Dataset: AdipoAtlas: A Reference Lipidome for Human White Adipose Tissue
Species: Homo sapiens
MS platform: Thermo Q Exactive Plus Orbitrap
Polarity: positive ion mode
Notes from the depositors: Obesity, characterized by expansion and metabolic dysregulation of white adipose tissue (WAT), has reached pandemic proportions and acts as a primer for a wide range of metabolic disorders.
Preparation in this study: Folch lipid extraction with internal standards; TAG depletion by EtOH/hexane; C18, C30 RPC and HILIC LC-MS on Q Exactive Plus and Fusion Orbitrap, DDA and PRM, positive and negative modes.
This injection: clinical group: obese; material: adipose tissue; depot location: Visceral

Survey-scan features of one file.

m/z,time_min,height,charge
114.092,23.72,1.2e6,-
919.715,23.74,7.0e5,1
903.740,23.75,6.0e6,1
102.092,23.75,3.1e6,-
893.699,23.75,1.2e6,1
537.488,23.75,7.4e5,-
159.011,23.76,3.2e6,-
149.023,23.76,1.8e6,-
214.095,23.80,1.4e6,1
141.000,23.81,5.5e6,-
102.092,23.81,3.5e6,-
948.801,23.81,1.0e6,1
214.084,23.82,2.0e6,-
922.785,23.84,3.5e6,1
927.740,23.85,7.1e5,1
149.023,23.86,2.1e6,-
808.738,23.87,4.6e6,1
886.785,23.88,2.7e6,1
839.709,23.88,1.0e6,1
813.694,23.88,6.9e5,1
159.011,23.90,3.2e6,-
226.951,23.90,2.0e6,-
114.092,23.92,1.2e6,-
782.723,23.92,1.1e6,1
865.725,23.93,1.5e6,1
100.076,23.95,5.9e6,-
226.951,23.95,2.1e6,-
159.011,23.96,3.3e6,-
118.065,23.96,1.9e6,-
121.123,23.96,1.8e6,-
102.092,23.97,2.1e6,-
929.756,23.97,1.9e6,1
950.817,23.97,1.7e6,1
144.982,23.97,1.7e6,-
149.023,23.98,2.1e6,-
102.092,24.01,2.6e6,-
159.011,24.02,3.2e6,-
1241.343,24.03,7.2e5,2
854.728,24.07,3.9e6,1
214.085,24.07,1.9e6,-
